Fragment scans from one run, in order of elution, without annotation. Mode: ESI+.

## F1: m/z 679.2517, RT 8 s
337.105:50 338.108:10 365.137:100 366.140:20

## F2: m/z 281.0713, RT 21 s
97.029:15 98.975:11 110.975:5 115.036:4 121.066:5 128.022:10 128.986:5 132.104:5 135.030:10 140.021:5 143.002:5 150.078:21 152.057:100 153.040:14 158.997:7 163.028:5 170.996:7 177.005:4 179.002:6 181.039:5 191.037:13 196.089:4 200.042:5 216.123:12 219.015:6 234.991:5 237.028:6 244.120:7

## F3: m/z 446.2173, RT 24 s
86.096:57 87.099:5 105.032:5 130.095:3 132.102:100 133.106:6 149.060:12 203.053:4 233.079:8 337.105:8

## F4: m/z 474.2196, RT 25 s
86.096:49 105.033:7 130.096:4 132.102:100 133.105:11 163.076:12 233.083:5 261.109:13 285.066:3 365.135:4

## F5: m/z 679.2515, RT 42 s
337.105:49 338.108:14 365.136:100 366.139:23 367.140:3

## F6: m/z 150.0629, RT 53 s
77.038:21 95.049:31 105.035:100 106.040:5

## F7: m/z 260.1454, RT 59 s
107.085:6 118.046:20 125.096:13 127.052:15 143.107:4 144.062:12 145.019:3 151.071:6 155.038:3 162.081:14 171.086:100 172.091:4 173.051:4 180.091:60 181.052:4 191.061:4 199.064:19 200.067:4 217.075:45 235.085:9

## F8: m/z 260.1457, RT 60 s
107.084:4 109.039:3 118.047:16 125.095:10 127.005:4 127.051:13 135.055:3 143.107:7 144.062:15 145.017:6 147.033:5 151.068:5 159.031:5 162.080:12 171.086:100 173.050:3 177.044:4 180.091:55 181.055:6 191.056:5 199.064:16 217.075:53 218.077:6 235.085:8

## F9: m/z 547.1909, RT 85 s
233.078:15 337.105:100 338.108:21 365.137:3

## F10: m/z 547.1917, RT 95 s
233.078:17 337.104:100 338.110:20

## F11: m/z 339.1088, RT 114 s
105.033:46 163.074:26 197.010:5 215.025:8 337.052:5 337.104:100 339.111:7

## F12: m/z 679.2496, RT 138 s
337.104:51 338.107:10 365.135:100 366.140:25

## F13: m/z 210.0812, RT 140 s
77.040:7 95.049:15 105.033:100 105.071:3 106.035:5 149.058:63 150.063:4 197.013:4

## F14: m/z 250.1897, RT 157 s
84.081:30 102.090:64 112.988:21 116.106:100 123.117:31 197.012:48 215.022:40

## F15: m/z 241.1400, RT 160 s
83.036:5 99.042:5 105.033:33 107.084:7 111.031:7 126.054:100 127.058:13 163.075:5 215.020:4 241.140:15

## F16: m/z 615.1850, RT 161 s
301.071:12 337.104:100 338.107:17

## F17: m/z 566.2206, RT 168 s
105.034:7 149.062:5 151.037:9 181.049:29 251.126:26 253.138:19 254.102:5 273.070:5 281.136:5 283.154:21 285.068:9 303.083:100 304.084:16 305.088:5 321.105:7 323.143:7 337.101:39 338.109:5 365.135:12 407.050:6

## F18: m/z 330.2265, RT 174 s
105.033:27 116.106:19 123.116:4 149.059:100 150.063:6

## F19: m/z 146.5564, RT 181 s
77.038:21 91.054:4 95.049:25 105.034:100

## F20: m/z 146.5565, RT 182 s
77.037:10 79.054:3 95.048:22 105.034:100 106.047:4

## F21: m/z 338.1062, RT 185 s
105.033:36 122.054:22 201.087:23 215.019:17 217.070:20 233.070:25 235.084:17 323.199:16 336.168:17 338.105:100

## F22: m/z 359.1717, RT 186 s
99.043:5 105.033:70 106.038:7 137.057:8 149.061:5 151.076:7 161.062:5 161.092:6 163.075:100 164.076:6 175.121:4 189.093:8 199.065:15 203.052:5 215.019:7 215.057:15 217.074:50 233.067:21 235.083:33

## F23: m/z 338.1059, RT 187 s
105.034:24 123.046:13 125.096:12 197.011:15 215.022:24 338.106:100

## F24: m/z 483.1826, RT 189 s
149.060:4 175.075:4 205.083:11 207.098:6 219.100:3 225.092:3 267.155:6 481.259:100

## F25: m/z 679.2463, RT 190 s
151.039:5 337.102:61 338.108:12 365.134:100 366.138:18 367.140:4 367.172:3 519.145:3

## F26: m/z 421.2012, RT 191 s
105.033:7 125.096:3 149.057:3 152.991:4 167.068:5 174.080:4 175.076:4 180.987:9 189.046:3 191.020:4 193.088:3 215.018:6 217.082:4 233.076:6 272.149:4 290.100:3 290.159:100 291.162:13 301.112:3 421.201:84

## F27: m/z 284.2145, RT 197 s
70.065:100 71.068:8 105.033:6 112.086:24 113.088:4 123.041:9 167.068:3 181.048:14 182.055:4 215.020:6 237.031:3 251.119:4 265.141:6

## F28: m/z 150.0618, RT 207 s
77.037:23 95.048:39 105.034:100 106.035:8

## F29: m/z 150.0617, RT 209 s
77.038:23 95.048:39 96.055:3 105.034:100 106.036:16 150.063:4

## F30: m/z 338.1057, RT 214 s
89.058:26 105.037:19 109.066:28 124.075:23 135.079:35 147.078:22 149.059:25 161.094:17 163.045:17 201.040:17 215.018:20 227.057:34 231.054:18 265.138:17 267.155:35 338.105:100

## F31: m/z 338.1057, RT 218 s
139.073:56 167.069:35 170.053:27 181.052:24 215.022:25 247.081:27 249.142:29 267.158:26 319.197:26 335.180:33 336.155:35 336.184:69 338.108:100

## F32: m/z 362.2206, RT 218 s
95.050:5 105.032:80 106.038:7 107.048:11 135.082:6 137.060:5 149.059:7 163.074:100 164.077:16 182.058:6 183.099:6 185.048:5 197.011:5 215.022:11 345.179:7 347.183:5

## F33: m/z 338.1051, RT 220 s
105.033:34 155.030:37 161.094:30 170.056:36 197.011:23 215.018:25 217.078:21 267.155:48 318.206:25 319.152:21 335.179:25 336.182:53 338.109:100

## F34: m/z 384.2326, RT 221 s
77.038:4 89.060:7 105.032:78 106.034:6 133.087:5 149.058:54 160.991:5 163.028:6 176.073:6 179.001:24 181.037:15 185.083:18 197.009:34 215.021:47 216.025:4 230.070:8 233.032:8 239.087:5 249.043:6 250.156:4 267.050:30 268.051:5 281.124:8 282.082:100 285.062:64 286.064:9 303.079:4 371.076:21

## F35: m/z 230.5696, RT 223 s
77.038:8 95.048:13 105.033:100 106.036:10 145.016:3 149.058:44 150.062:8 160.990:16 163.026:8 179.000:34 181.036:4 197.011:60 198.014:5 215.021:87 216.024:8

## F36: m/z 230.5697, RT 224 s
77.038:9 95.048:13 105.033:100 106.036:9 116.999:4 119.000:4 149.058:44 150.061:6 160.989:13 163.026:7 179.000:34 181.036:4 197.010:66 198.014:4 215.021:97 216.025:8

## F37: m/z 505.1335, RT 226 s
105.029:4 149.058:9 151.036:5 160.990:6 163.033:10 178.999:19 181.047:7 197.011:37 215.021:62 233.078:11 241.034:5 247.089:4 249.042:12 267.051:71 268.052:8 285.062:100 286.066:15 293.137:10 293.169:6 294.134:4 295.046:98 295.149:11 295.186:8 296.051:14 311.078:4 313.057:70 314.062:17 315.070:5

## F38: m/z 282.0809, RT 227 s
93.068:7 95.048:8 105.032:100 119.000:5 119.085:6 135.079:7 145.016:10 145.100:5 149.058:10 160.990:15 163.025:18 179.001:21 181.037:8 197.011:58 205.121:10 215.020:61 216.022:10 235.082:8 265.140:6 267.054:14

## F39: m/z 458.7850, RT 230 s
89.058:21 105.032:8 124.081:4 133.086:21 149.057:5 177.111:10 197.010:5 215.021:9 232.068:4 233.076:47 234.080:4 247.088:4 247.132:4 249.113:5 249.143:10 251.160:100 252.162:8 263.078:3 285.063:7 457.230:4

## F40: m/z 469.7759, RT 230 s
89.059:73 105.033:12 133.085:71 144.076:11 149.058:20 177.111:26 196.083:14 197.011:18 215.023:12 218.102:16 233.075:52 240.113:10 247.087:12 251.078:14 257.068:11 261.107:100 262.116:13 263.124:15 275.082:11 277.094:12 284.136:10 285.063:24 285.141:16 447.232:24 467.223:27 467.253:34 468.227:10 468.262:13

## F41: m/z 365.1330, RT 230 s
105.033:14 149.058:12 160.988:16 161.093:4 163.026:4 178.998:17 197.010:43 198.014:5 203.065:4 209.064:4 215.021:100 216.025:7 233.029:4 233.073:5 233.112:4 234.120:10 243.098:6 247.082:6 251.123:64 252.124:5 265.137:7 267.050:23 285.062:20 293.135:9 309.165:5 349.195:20 363.175:6 365.133:61

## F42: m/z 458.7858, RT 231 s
89.059:12 103.035:4 105.033:10 133.083:9 149.058:17 163.072:4 167.074:5 177.111:7 179.001:6 197.010:7 215.020:11 229.045:5 232.066:5 233.076:100 234.082:9 247.083:6 247.131:5 249.112:7 249.143:24 250.148:6 251.120:9 251.160:52 252.165:6 259.079:5 267.054:19 285.060:19 313.055:5 457.216:6

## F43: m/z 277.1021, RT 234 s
81.068:3 95.049:3 105.033:7 105.068:3 118.063:3 119.072:6 120.079:4 121.063:3 130.065:4 132.078:3 135.078:3 163.026:3 179.002:3 191.058:4 197.008:7 209.068:6 211.070:3 214.154:4 215.020:8 225.089:4 232.167:13 233.165:3 277.103:100

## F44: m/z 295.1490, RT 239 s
93.070:9 95.084:10 105.032:13 114.064:5 123.080:8 125.061:6 131.082:6 137.095:5 149.057:6 149.094:6 153.088:8 159.115:6 160.990:16 163.025:7 171.123:5 178.999:13 197.010:61 215.020:100 216.028:6 233.031:9 259.079:10 261.102:5 267.050:10 276.191:7 279.208:6 285.060:7 293.171:11 295.148:51

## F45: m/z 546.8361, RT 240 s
89.059:4 133.084:9 163.038:4 177.111:4 233.076:16 337.102:100 338.106:19

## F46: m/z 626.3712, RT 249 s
133.084:3 541.001:11 559.012:4 622.021:4 623.025:100 624.028:26

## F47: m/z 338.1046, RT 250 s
95.048:15 105.034:60 133.101:18 149.058:26 149.092:15 173.092:14 179.000:37 197.011:41 207.101:15 215.020:54 233.029:14 265.132:21 267.052:36 285.061:25 319.174:16 335.181:30 336.183:32 338.105:100

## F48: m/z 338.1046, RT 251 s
95.047:18 98.973:20 105.034:35 107.048:27 107.084:22 123.079:18 133.098:18 149.057:63 150.059:23 161.094:24 163.076:20 167.075:22 178.999:25 197.012:49 215.020:99 231.084:16 277.178:19 283.020:16 285.071:17 335.184:30 336.184:43 338.104:100

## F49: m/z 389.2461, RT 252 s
93.068:2 101.060:1 105.031:4 125.093:1 131.048:1 135.078:1 149.059:4 151.074:1 155.103:2 161.059:2 161.096:2 167.067:1 175.075:1 181.048:1 189.087:3 197.010:2 215.019:2 217.118:1 227.126:2 235.093:3 258.127:2 277.090:1 282.082:2 285.065:2 305.072:1 333.165:2 389.247:100

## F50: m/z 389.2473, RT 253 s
105.033:6 107.084:2 109.103:2 111.081:2 125.095:2 137.094:1 151.070:2 155.068:2 155.103:2 163.076:2 165.128:2 167.069:2 179.103:1 191.074:1 191.106:1 197.010:2 215.022:5 215.068:1 217.078:13 229.076:1 233.077:2 235.090:6 239.142:1 247.081:6 265.092:2 285.061:3 333.165:3 389.248:100

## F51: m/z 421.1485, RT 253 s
107.047:6 147.078:7 149.059:8 152.993:8 160.990:11 167.070:7 177.005:7 178.999:13 180.988:20 197.009:41 203.093:16 211.062:7 215.021:52 219.088:6 221.103:30 229.073:30 230.076:6 247.084:100 248.088:10 249.038:5 251.089:6 265.093:42 267.051:30 285.060:37 383.174:8 419.198:9 419.232:24 421.148:48

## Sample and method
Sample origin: Homo sapiens
Mass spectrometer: maXis
Preparation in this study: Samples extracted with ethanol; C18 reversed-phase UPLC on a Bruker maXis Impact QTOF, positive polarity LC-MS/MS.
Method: C18 RP-UPLC maXis Impact positive mode
Material: oral cavity swab
Clinical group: healthy late preterm infant
Keywords: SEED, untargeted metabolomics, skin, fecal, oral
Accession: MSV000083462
